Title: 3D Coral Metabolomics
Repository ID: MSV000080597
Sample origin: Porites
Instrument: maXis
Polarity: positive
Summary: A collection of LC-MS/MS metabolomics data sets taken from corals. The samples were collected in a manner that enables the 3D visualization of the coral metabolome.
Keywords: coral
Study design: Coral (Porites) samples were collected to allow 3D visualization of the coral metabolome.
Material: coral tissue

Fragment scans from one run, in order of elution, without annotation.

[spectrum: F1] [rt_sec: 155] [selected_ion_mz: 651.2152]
peak,m/z (Th),rel. int.
1,120.082,148
2,175.031,102
3,189.961,142
4,260.319,102
5,268.865,118
6,323.119,104
7,335.218,136
8,337.104,999
9,338.048,104
10,338.111,164
11,360.045,112
12,380.209,120
13,395.835,108
14,505.870,130
END

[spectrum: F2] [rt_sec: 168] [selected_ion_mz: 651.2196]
peak,m/z (Th),rel. int.
1,88.947,112
2,110.852,107
3,190.120,139
4,237.197,121
5,337.058,143
6,337.105,999
7,338.108,347
8,352.135,105
9,460.084,107
10,517.164,155
11,522.966,132
12,524.258,128
13,527.887,121
14,574.751,119
END

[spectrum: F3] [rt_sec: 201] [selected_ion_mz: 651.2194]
peak,m/z (Th),rel. int.
1,190.919,145
2,204.930,141
3,211.140,156
4,311.965,178
5,337.105,999
6,338.113,163
7,339.103,167
8,357.008,134
9,366.136,136
10,462.941,150
11,491.196,130
12,518.123,150
13,532.863,132
14,558.197,134
END

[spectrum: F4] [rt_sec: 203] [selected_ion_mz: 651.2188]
peak,m/z (Th),rel. int.
1,86.096,131
2,254.112,133
3,255.299,146
4,283.156,142
5,305.135,129
6,337.104,999
7,338.111,229
8,339.104,173
9,340.171,118
10,365.140,127
11,402.196,138
12,465.086,127
13,495.799,124
14,518.865,146
END

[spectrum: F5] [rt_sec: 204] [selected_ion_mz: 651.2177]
peak,m/z (Th),rel. int.
1,89.080,140
2,203.048,116
3,227.064,118
4,319.211,116
5,337.106,999
6,337.924,122
7,338.102,315
8,385.830,130
9,436.882,132
10,495.480,120
11,502.184,142
12,534.172,128
13,548.979,112
14,612.882,118
END

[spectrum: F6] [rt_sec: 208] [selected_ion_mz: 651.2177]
peak,m/z (Th),rel. int.
1,116.073,107
2,182.059,156
3,207.113,121
4,211.114,127
5,218.937,127
6,226.035,113
7,332.102,113
8,337.107,999
9,338.105,199
10,338.139,117
11,340.996,107
12,438.799,146
13,473.833,119
14,527.667,119
END

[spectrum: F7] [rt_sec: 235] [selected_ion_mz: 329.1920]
peak,m/z (Th),rel. int.
1,91.091,120
2,105.033,778
3,116.000,137
4,120.091,149
5,149.058,999
6,180.179,132
7,190.161,163
8,205.035,106
9,240.923,113
10,244.179,122
11,273.053,159
12,306.035,110
13,309.918,103
14,313.117,151
END

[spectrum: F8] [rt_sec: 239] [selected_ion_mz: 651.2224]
peak,m/z (Th),rel. int.
1,102.130,110
2,126.053,84
3,173.086,94
4,229.079,112
5,229.154,86
6,337.105,999
7,337.168,96
8,338.103,190
9,366.121,91
10,394.085,88
11,406.233,86
12,411.970,94
13,503.071,109
14,570.797,84
END

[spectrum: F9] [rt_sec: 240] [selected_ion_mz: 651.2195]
peak,m/z (Th),rel. int.
1,149.060,110
2,201.016,96
3,224.832,101
4,234.219,113
5,291.927,101
6,302.111,111
7,304.070,103
8,337.106,999
9,338.110,322
10,364.127,99
11,370.053,120
12,439.233,103
13,444.833,97
14,600.855,117
END

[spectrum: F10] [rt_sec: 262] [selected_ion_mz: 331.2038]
peak,m/z (Th),rel. int.
1,77.039,142
2,95.084,155
3,105.034,999
4,115.056,127
5,136.081,107
6,148.091,115
7,149.061,616
8,150.066,173
9,169.020,109
10,182.014,113
11,195.081,115
12,228.913,127
13,273.112,113
14,273.257,109
END

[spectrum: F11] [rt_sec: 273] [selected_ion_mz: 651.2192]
peak,m/z (Th),rel. int.
1,60.944,103
2,163.075,81
3,210.113,86
4,246.099,86
5,274.023,85
6,288.159,83
7,315.185,78
8,324.990,81
9,337.104,999
10,338.104,260
11,366.147,85
12,416.887,83
13,594.969,92
14,630.831,85
END

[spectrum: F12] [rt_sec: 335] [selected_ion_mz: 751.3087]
peak,m/z (Th),rel. int.
1,241.765,32
2,297.314,33
3,337.104,105
4,339.127,32
5,437.123,31
6,437.194,999
7,438.198,342
8,439.199,55
END

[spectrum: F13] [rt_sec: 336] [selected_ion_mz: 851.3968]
peak,m/z (Th),rel. int.
1,296.136,56
2,373.937,40
3,437.195,999
4,438.101,52
5,438.195,454
6,454.170,41
7,459.172,47
8,471.832,42
9,491.899,43
10,537.877,43
11,589.059,42
12,808.008,120
13,809.009,49
14,827.966,44
END

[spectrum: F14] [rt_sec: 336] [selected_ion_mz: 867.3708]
peak,m/z (Th),rel. int.
1,199.074,57
2,337.109,102
3,406.137,56
4,437.194,72
5,451.689,54
6,453.169,999
7,454.168,454
8,454.227,78
9,455.170,188
10,456.174,108
11,606.938,61
12,658.758,63
13,698.886,53
14,711.019,55
END

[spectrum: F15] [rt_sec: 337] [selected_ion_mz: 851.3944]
peak,m/z (Th),rel. int.
1,100.950,88
2,140.072,89
3,189.811,97
4,235.084,108
5,257.195,83
6,338.108,88
7,437.193,999
8,438.191,223
9,547.006,86
10,576.683,88
11,658.993,105
12,670.184,112
13,807.995,112
14,809.017,92
END

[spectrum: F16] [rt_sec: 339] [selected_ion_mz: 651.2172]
peak,m/z (Th),rel. int.
1,80.952,168
2,119.091,115
3,135.000,136
4,217.112,142
5,283.147,140
6,335.211,115
7,337.102,999
8,399.164,113
9,437.197,176
10,439.300,113
11,513.148,136
12,530.077,131
13,531.332,117
14,649.297,139
END

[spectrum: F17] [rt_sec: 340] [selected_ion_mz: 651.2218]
peak,m/z (Th),rel. int.
1,155.075,161
2,198.138,166
3,209.077,136
4,233.155,134
5,275.911,124
6,323.272,129
7,337.103,999
8,338.108,302
9,372.842,122
10,416.201,141
11,428.987,168
12,480.006,166
13,585.062,124
14,642.724,154
END

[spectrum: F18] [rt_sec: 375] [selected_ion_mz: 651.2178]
peak,m/z (Th),rel. int.
1,160.995,139
2,203.073,169
3,260.923,132
4,277.827,115
5,300.149,117
6,337.104,999
7,337.716,128
8,338.105,160
9,338.941,128
10,390.094,160
11,445.177,152
12,517.245,135
13,537.116,162
14,541.137,122
END

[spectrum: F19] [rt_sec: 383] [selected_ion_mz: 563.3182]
peak,m/z (Th),rel. int.
1,101.062,138
2,115.086,179
3,142.126,133
4,168.989,172
5,280.860,138
6,324.872,133
7,334.938,154
8,351.121,181
9,362.971,136
10,377.207,140
11,383.203,138
12,417.191,138
13,520.107,140
14,563.320,999
END

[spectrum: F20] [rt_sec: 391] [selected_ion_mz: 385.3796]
peak,m/z (Th),rel. int.
1,95.088,216
2,97.103,146
3,128.106,130
4,133.064,146
5,133.944,123
6,140.044,127
7,147.002,114
8,161.111,143
9,209.224,148
10,221.087,112
11,236.106,125
12,240.907,146
13,324.327,999
14,325.326,328
END

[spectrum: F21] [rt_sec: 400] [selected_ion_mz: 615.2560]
peak,m/z (Th),rel. int.
1,104.108,87
2,181.084,77
3,189.127,57
4,209.083,61
5,245.093,59
6,246.037,61
7,301.143,102
8,337.104,999
9,338.105,244
10,341.338,66
11,357.143,63
12,371.166,105
13,406.193,69
14,439.150,63
END

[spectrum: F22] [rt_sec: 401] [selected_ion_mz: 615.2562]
peak,m/z (Th),rel. int.
1,135.004,103
2,179.012,107
3,186.140,111
4,221.034,112
5,276.159,120
6,297.143,103
7,305.208,99
8,337.105,999
9,337.157,183
10,338.114,252
11,365.099,114
12,367.153,101
13,371.155,158
14,373.253,137
END

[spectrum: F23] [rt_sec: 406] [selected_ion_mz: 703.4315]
peak,m/z (Th),rel. int.
1,273.109,120
2,296.804,135
3,337.101,240
4,363.214,999
5,363.277,311
6,364.217,415
7,371.164,151
8,427.165,120
9,438.092,158
10,500.008,129
11,598.222,122
12,631.375,120
13,639.080,120
14,701.294,141
END

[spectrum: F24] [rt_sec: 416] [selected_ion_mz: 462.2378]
peak,m/z (Th),rel. int.
1,129.075,86
2,143.024,80
3,149.055,98
4,149.092,98
5,181.004,77
6,205.124,90
7,232.133,98
8,236.240,101
9,361.265,90
10,387.225,90
11,426.274,77
12,452.762,84
13,460.401,269
14,462.240,999
END

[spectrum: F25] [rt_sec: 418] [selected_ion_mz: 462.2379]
peak,m/z (Th),rel. int.
1,87.041,107
2,164.935,105
3,168.036,95
4,190.170,123
5,223.041,105
6,245.003,97
7,284.131,97
8,377.211,129
9,419.191,107
10,429.262,99
11,437.187,112
12,442.304,123
13,460.405,101
14,462.235,999
END

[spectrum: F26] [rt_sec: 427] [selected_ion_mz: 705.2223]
peak,m/z (Th),rel. int.
1,176.064,117
2,216.915,119
3,259.918,106
4,265.220,117
5,272.787,109
6,337.104,999
7,337.160,115
8,338.106,224
9,339.116,117
10,341.264,111
11,365.124,115
12,384.266,102
13,391.104,107
14,536.319,104
END

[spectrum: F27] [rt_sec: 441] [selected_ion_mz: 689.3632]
peak,m/z (Th),rel. int.
1,158.964,144
2,176.064,118
3,184.098,116
4,253.153,124
5,280.837,114
6,332.969,134
7,336.781,114
8,337.106,991
9,338.111,422
10,357.240,999
11,375.253,483
12,376.250,146
13,533.268,116
14,538.246,114
END

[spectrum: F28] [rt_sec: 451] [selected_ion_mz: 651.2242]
peak,m/z (Th),rel. int.
1,161.096,102
2,168.047,95
3,176.066,100
4,176.085,113
5,190.976,107
6,211.148,104
7,288.861,91
8,337.105,999
9,337.149,120
10,338.104,235
11,505.177,95
12,553.403,111
13,581.288,106
14,593.394,126
END

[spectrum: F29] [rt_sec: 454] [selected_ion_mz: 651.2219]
peak,m/z (Th),rel. int.
1,205.081,133
2,223.888,166
3,241.039,122
4,259.118,151
5,291.027,122
6,325.261,131
7,335.189,149
8,337.104,999
9,338.111,288
10,353.258,131
11,402.065,137
12,529.473,137
13,551.235,124
14,571.315,168
END

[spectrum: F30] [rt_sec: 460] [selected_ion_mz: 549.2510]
peak,m/z (Th),rel. int.
1,163.070,76
2,164.930,75
3,233.052,73
4,246.103,70
5,262.244,69
6,421.236,152
7,448.220,69
8,449.221,112
9,461.196,142
10,493.257,174
11,521.253,463
12,522.257,135
13,546.416,72
14,549.251,999
END

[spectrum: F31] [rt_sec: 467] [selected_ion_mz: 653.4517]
peak,m/z (Th),rel. int.
1,80.947,99
2,157.092,85
3,162.112,110
4,170.096,89
5,176.067,87
6,185.132,83
7,238.870,86
8,295.685,103
9,301.217,87
10,337.105,407
11,346.199,94
12,347.210,97
13,349.211,999
14,350.212,223
END

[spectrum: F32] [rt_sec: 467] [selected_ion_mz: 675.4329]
peak,m/z (Th),rel. int.
1,117.093,116
2,174.055,122
3,233.113,126
4,269.977,141
5,334.316,120
6,338.110,146
7,342.271,154
8,349.212,999
9,350.214,274
10,363.024,133
11,371.170,144
12,371.212,146
13,673.151,133
14,675.436,122
END

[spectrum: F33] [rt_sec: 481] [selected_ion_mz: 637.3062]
peak,m/z (Th),rel. int.
1,147.116,180
2,175.137,141
3,200.856,135
4,212.836,141
5,239.048,191
6,337.023,409
7,355.032,172
8,393.086,328
9,469.121,189
10,525.178,609
11,526.180,236
12,581.246,999
13,582.244,577
14,637.306,532
END

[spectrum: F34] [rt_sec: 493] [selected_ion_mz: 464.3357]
peak,m/z (Th),rel. int.
1,162.978,63
2,165.061,59
3,181.092,65
4,222.152,52
5,224.901,55
6,291.910,57
7,335.171,57
8,337.111,60
9,361.148,62
10,368.159,63
11,393.123,63
12,402.197,54
13,423.059,67
14,464.335,999
END

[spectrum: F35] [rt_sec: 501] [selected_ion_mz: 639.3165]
peak,m/z (Th),rel. int.
1,109.105,153
2,184.984,162
3,185.095,171
4,213.167,150
5,255.207,171
6,272.213,153
7,297.123,143
8,301.221,210
9,337.128,150
10,566.282,266
11,579.292,222
12,580.305,143
13,581.313,146
14,639.318,999
END

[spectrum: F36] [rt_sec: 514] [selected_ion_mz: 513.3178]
peak,m/z (Th),rel. int.
1,134.112,141
2,135.118,119
3,139.938,170
4,142.943,148
5,164.982,135
6,205.047,121
7,208.890,128
8,337.114,223
9,365.167,119
10,365.239,119
11,453.965,126
12,457.410,126
13,478.301,187
14,513.320,999
END

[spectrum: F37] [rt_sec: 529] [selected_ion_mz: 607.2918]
peak,m/z (Th),rel. int.
1,48.997,145
2,203.091,198
3,293.138,147
4,295.180,160
5,295.204,158
6,331.918,136
7,351.173,136
8,365.220,132
9,429.263,132
10,475.249,193
11,478.245,220
12,547.276,132
13,549.271,191
14,607.290,999
END

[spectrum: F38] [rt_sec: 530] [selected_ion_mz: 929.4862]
peak,m/z (Th),rel. int.
1,158.023,79
2,190.025,87
3,250.145,80
4,312.011,75
5,360.846,76
6,425.876,77
7,474.310,236
8,475.240,999
9,475.286,196
10,476.243,319
11,477.240,822
12,478.241,280
13,479.251,113
14,526.860,97
END

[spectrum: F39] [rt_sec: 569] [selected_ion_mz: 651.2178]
peak,m/z (Th),rel. int.
1,98.917,98
2,155.110,89
3,173.798,78
4,190.998,80
5,265.022,88
6,265.074,78
7,290.167,98
8,323.962,109
9,337.104,999
10,338.112,99
11,339.105,112
12,340.116,85
13,372.178,85
14,485.189,86
END

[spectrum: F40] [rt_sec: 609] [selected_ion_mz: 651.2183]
peak,m/z (Th),rel. int.
1,226.955,151
2,283.271,135
3,289.159,157
4,289.940,126
5,337.105,999
6,338.110,185
7,340.941,128
8,357.158,161
9,408.315,128
10,427.346,124
11,474.192,122
12,477.670,133
13,594.497,133
14,622.352,130
END

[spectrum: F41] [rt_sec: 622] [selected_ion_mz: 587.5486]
peak,m/z (Th),rel. int.
1,135.000,81
2,148.961,92
3,158.963,79
4,163.962,94
5,165.058,77
6,172.984,82
7,198.051,82
8,216.933,86
9,229.952,124
10,234.097,94
11,286.115,83
12,290.963,78
13,459.332,100
14,587.548,999
END

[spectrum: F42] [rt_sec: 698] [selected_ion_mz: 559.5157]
peak,m/z (Th),rel. int.
1,120.988,138
2,158.963,168
3,162.999,142
4,175.958,138
5,183.955,142
6,217.085,135
7,226.974,156
8,229.997,152
9,243.952,142
10,255.229,142
11,316.068,154
12,339.145,158
13,385.202,133
14,559.517,999
END

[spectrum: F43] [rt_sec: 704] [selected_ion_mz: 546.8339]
peak,m/z (Th),rel. int.
1,95.088,581
2,130.066,573
3,133.086,524
4,151.015,581
5,210.116,590
6,216.922,999
7,218.930,557
8,223.027,663
9,226.953,663
10,233.029,712
11,259.038,679
12,337.101,672
13,338.107,524
14,346.699,557
END

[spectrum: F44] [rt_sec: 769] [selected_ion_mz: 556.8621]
peak,m/z (Th),rel. int.
1,95.047,434
2,107.962,440
3,125.091,385
4,130.972,391
5,158.966,856
6,176.070,397
7,226.948,999
8,233.022,484
9,255.922,620
10,285.008,391
11,296.910,391
12,351.203,422
13,353.031,540
14,372.171,397
END

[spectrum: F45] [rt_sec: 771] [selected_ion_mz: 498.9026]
peak,m/z (Th),rel. int.
1,90.982,152
2,103.012,128
3,155.105,138
4,158.966,447
5,176.064,126
6,181.090,130
7,193.084,146
8,205.042,128
9,221.108,148
10,226.952,999
11,226.984,148
12,266.848,154
13,431.061,128
14,496.575,140
END

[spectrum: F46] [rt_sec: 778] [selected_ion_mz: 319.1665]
peak,m/z (Th),rel. int.
1,97.072,105
2,121.062,115
3,139.079,115
4,159.104,126
5,213.016,130
6,213.083,110
7,213.116,191
8,214.766,114
9,237.115,141
10,238.112,114
11,261.144,132
12,263.111,108
13,275.130,105
14,319.168,999
END

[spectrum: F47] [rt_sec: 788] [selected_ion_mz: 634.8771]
peak,m/z (Th),rel. int.
1,46.935,169
2,121.921,123
3,158.921,106
4,158.965,406
5,224.862,112
6,226.953,999
7,227.954,146
8,246.001,110
9,361.114,123
10,362.932,181
11,371.171,108
12,381.970,112
13,430.905,110
14,535.340,154
END
